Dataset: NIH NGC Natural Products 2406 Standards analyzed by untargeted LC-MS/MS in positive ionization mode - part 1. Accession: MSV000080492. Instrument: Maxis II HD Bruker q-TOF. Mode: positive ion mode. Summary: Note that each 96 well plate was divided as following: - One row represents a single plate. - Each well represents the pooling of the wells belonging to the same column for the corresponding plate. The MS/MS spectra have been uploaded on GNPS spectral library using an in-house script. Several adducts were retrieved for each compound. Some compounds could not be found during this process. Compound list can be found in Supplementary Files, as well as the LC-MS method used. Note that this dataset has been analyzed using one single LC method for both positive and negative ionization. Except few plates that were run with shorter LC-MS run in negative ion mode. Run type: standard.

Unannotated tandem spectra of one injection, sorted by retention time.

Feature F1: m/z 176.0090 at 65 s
95.0086 | 999; 104.0109 | 315; 116.0051 | 135; 107.0012 | 127; 96.9969 | 111; 74.9460 | 97; 97.9833 | 91; 105.0123 | 85; 91.0351 | 63; 97.0790 | 54; 88.0706 | 48

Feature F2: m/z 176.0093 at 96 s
104.0145 | 999; 95.0095 | 718; 116.0087 | 604; 86.9948 | 531; 125.0128 | 524; 95.9965 | 390; 94.9145 | 218; 116.9965 | 208; 76.9972 | 195; 118.0024 | 184; 146.0091 | 128; 152.9913 | 110

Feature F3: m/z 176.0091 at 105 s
95.0081 | 999; 104.0155 | 775; 86.9984 | 280; 96.0012 | 178; 125.0116 | 122; 102.9560 | 115; 76.9986 | 98; 118.9904 | 86; 116.0069 | 85; 87.9923 | 82; 99.0035 | 68; 96.9416 | 52; 86.9280 | 40; 100.1315 | 38

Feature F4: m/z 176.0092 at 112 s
95.0096 | 999; 104.0145 | 381; 86.0045 | 256; 116.0035 | 107; 146.0088 | 87; 86.9916 | 53; 95.9971 | 45; 116.9974 | 45; 104.9520 | 36

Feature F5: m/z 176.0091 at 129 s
95.0089 | 999; 116.0058 | 614; 86.0041 | 310; 104.0137 | 271; 125.0120 | 206; 109.9878 | 128; 86.9944 | 102; 107.0006 | 96; 117.0038 | 92; 108.9950 | 85; 115.9547 | 83; 117.9972 | 80; 87.8686 | 78; 87.9993 | 77

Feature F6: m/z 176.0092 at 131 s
95.0104 | 999; 116.0070 | 545; 104.0148 | 543; 86.0045 | 482; 146.0064 | 324; 86.9951 | 203; 134.0178 | 135; 138.9688 | 111; 107.0064 | 106; 95.9972 | 104; 105.0101 | 103; 77.0011 | 101; 87.0632 | 90; 97.0064 | 85

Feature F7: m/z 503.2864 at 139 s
503.2883 | 999; 473.2744 | 196; 474.2835 | 100; 414.2270 | 80; 282.1867 | 68; 425.2421 | 56; 422.2531 | 50; 194.0804 | 43; 159.1160 | 37; 130.0969 | 34; 415.2455 | 32; 328.1982 | 30; 444.2290 | 29; 414.2632 | 29

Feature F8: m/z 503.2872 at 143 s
503.2882 | 999; 473.2759 | 241; 368.2209 | 70; 474.2746 | 47; 270.1851 | 39; 113.0721 | 33; 193.0969 | 28; 422.2425 | 27; 367.2433 | 26; 194.0811 | 25; 164.1096 | 20; 208.0998 | 19; 410.2480 | 19; 133.0621 | 18

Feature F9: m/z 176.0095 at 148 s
95.0092 | 999; 104.0141 | 409; 86.0034 | 264; 86.9927 | 144; 125.0119 | 136; 116.0057 | 118; 88.0000 | 77; 146.0082 | 67; 96.0076 | 55; 86.0418 | 55; 93.0032 | 53; 136.9985 | 50; 102.9528 | 50; 77.0009 | 48

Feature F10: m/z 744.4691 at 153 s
390.2289 | 999; 372.2162 | 879; 373.2208 | 248; 391.2336 | 213; 314.2194 | 76; 354.2104 | 75; 343.2086 | 72; 372.1645 | 68; 342.1910 | 62; 122.0605 | 47; 326.2054 | 41; 136.0754 | 38; 123.0677 | 37; 327.2176 | 34

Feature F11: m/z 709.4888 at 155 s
377.2337 | 999; 301.2163 | 800; 355.2473 | 646; 337.2375 | 606; 283.2112 | 413; 273.2240 | 349; 227.1779 | 226; 376.2150 | 176; 319.2309 | 163; 145.1022 | 161; 339.2439 | 158; 159.1156 | 150; 189.1299 | 145; 191.1520 | 145

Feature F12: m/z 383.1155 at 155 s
203.0342 | 999; 305.1040 | 789; 147.0453 | 180; 204.0409 | 102; 175.0423 | 89; 306.1035 | 89; 159.0464 | 88; 131.0484 | 45; 148.0448 | 44; 202.9504 | 43; 79.0162 | 36; 305.0573 | 31; 95.0512 | 23; 185.1293 | 19

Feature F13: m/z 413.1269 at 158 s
231.0300 | 999; 233.0453 | 680; 175.0382 | 313; 218.0218 | 256; 203.0332 | 235; 335.1125 | 209; 317.1036 | 199; 299.0926 | 125; 232.0346 | 95; 217.0107 | 73; 173.0209 | 69; 188.0114 | 62; 204.0382 | 58; 230.0229 | 53

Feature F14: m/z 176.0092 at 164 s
95.0096 | 999; 116.0053 | 401; 104.0141 | 381; 86.0039 | 271; 146.0060 | 159; 96.0068 | 120; 79.0230 | 117; 125.0111 | 102; 96.9988 | 97; 86.9886 | 84; 85.9501 | 58; 108.9985 | 56; 116.0955 | 47; 138.9805 | 46

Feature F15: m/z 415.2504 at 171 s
79.0204 | 999; 93.0695 | 182; 273.2204 | 167; 301.2207 | 125; 171.1136 | 103; 157.0941 | 100; 159.1157 | 87; 147.1163 | 87; 117.0702 | 80; 199.1508 | 78; 143.0853 | 73; 161.1333 | 73; 105.0689 | 72; 123.0792 | 72

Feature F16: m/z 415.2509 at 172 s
79.0209 | 999; 107.0867 | 188; 145.1042 | 137; 301.2192 | 137; 283.2069 | 131; 147.1184 | 86; 161.1334 | 82; 135.1150 | 82; 159.1211 | 73; 91.0538 | 65; 302.2194 | 62; 131.0862 | 61; 119.0848 | 56; 337.2342 | 53

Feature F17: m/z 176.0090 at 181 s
104.0138 | 999; 95.0088 | 936; 116.0060 | 412; 146.0060 | 322; 125.0120 | 237; 86.0062 | 121; 102.9523 | 103; 107.0048 | 96; 117.9974 | 92; 137.0030 | 82; 87.0054 | 76; 75.0888 | 72; 86.9946 | 68; 170.9999 | 60

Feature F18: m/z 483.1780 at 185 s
253.0844 | 999; 227.0705 | 962; 171.0530 | 561; 228.0735 | 269; 163.0428 | 236; 268.0904 | 202; 277.1041 | 168; 149.0463 | 136; 161.0390 | 130; 213.0403 | 127; 259.0722 | 122; 214.0434 | 119; 366.1291 | 118; 269.0845 | 116

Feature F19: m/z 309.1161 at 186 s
175.0397 | 999; 231.1035 | 234; 147.0444 | 205; 79.0223 | 89; 188.9678 | 82; 170.9559 | 72; 91.0545 | 68; 148.0522 | 57; 119.0537 | 46; 230.9608 | 36; 131.0495 | 32; 248.9715 | 30; 189.0569 | 25; 105.0311 | 23

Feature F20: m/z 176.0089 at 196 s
95.0098 | 999; 104.0151 | 481; 86.0037 | 398; 116.0074 | 317; 96.0012 | 312; 125.0125 | 218; 146.0073 | 120; 106.0129 | 119; 92.9733 | 102; 87.9871 | 91; 103.9935 | 73; 105.0179 | 67

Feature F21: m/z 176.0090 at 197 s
95.0095 | 999; 104.0122 | 511; 116.0056 | 387; 86.9937 | 313; 96.0032 | 166; 86.0043 | 160; 102.9524 | 132; 103.9582 | 123; 116.9982 | 101; 88.0007 | 84; 97.0053 | 82; 146.0083 | 82; 159.0739 | 73; 137.0044 | 64

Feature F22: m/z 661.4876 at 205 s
295.2237 | 999; 235.2108 | 563; 121.1033 | 393; 313.2393 | 318; 253.2169 | 275; 137.1336 | 230; 107.0859 | 217; 353.2262 | 214; 331.2609 | 205; 254.1532 | 183; 136.9712 | 166; 193.1954 | 165; 95.0825 | 165; 131.0874 | 159

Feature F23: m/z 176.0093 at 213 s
95.0101 | 999; 104.0134 | 282; 116.0059 | 269; 86.9938 | 264; 86.0040 | 248; 77.9831 | 226; 105.0201 | 105; 136.9593 | 97; 76.9993 | 92; 160.0224 | 82; 125.0144 | 63; 102.9514 | 50

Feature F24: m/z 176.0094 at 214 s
95.0084 | 999; 104.0144 | 417; 116.0057 | 364; 95.9953 | 154; 125.0116 | 126; 113.0207 | 103; 86.0062 | 94; 147.0047 | 90; 76.9968 | 87; 119.9961 | 86; 118.9534 | 84; 86.9920 | 78; 146.0091 | 62; 97.9263 | 35

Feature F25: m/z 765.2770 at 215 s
281.1552 | 999; 309.1512 | 757; 447.2033 | 602; 299.1646 | 533; 387.1822 | 510; 327.1616 | 438; 253.1596 | 360; 271.1715 | 242; 105.0332 | 228; 127.0749 | 190; 185.0983 | 165; 239.1087 | 157; 569.2425 | 142; 310.1540 | 136

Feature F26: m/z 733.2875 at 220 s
595.2575 | 999; 105.0339 | 514; 311.1656 | 488; 265.1590 | 474; 293.1546 | 396; 283.1696 | 270; 596.2617 | 235; 223.1122 | 231; 353.1764 | 204; 195.1178 | 199; 237.1644 | 133; 371.1859 | 119; 191.1066 | 109; 493.2251 | 105

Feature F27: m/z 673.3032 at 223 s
595.2556 | 999; 311.1661 | 820; 596.2601 | 788; 105.0345 | 500; 283.1708 | 460; 293.1537 | 407; 265.1591 | 396; 613.2303 | 348; 353.1736 | 323; 210.1036 | 251; 237.1651 | 234; 266.1591 | 227; 195.1153 | 191; 223.1123 | 180

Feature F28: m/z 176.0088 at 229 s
95.0083 | 999; 104.0150 | 328; 146.0075 | 268; 86.0037 | 244; 100.9811 | 195; 95.9953 | 183; 116.0020 | 144; 108.0112 | 128; 78.9908 | 109; 89.9989 | 99; 76.9981 | 81; 120.9611 | 70

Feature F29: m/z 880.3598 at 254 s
451.1731 | 999; 245.0808 | 351; 452.1764 | 330; 227.0706 | 173; 351.1202 | 109; 469.1839 | 75; 246.0843 | 68; 453.1802 | 36; 83.0495 | 30; 352.1217 | 27; 470.1912 | 26; 175.0396 | 23; 251.0681 | 22; 228.0742 | 22

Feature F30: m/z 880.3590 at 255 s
451.1743 | 999; 245.0810 | 396; 452.1783 | 360; 227.0715 | 171; 351.1209 | 122; 246.0857 | 67; 469.1833 | 51; 453.1711 | 43; 470.1888 | 41; 329.1393 | 40; 228.0742 | 38; 83.0490 | 28; 327.1193 | 25; 229.0759 | 14
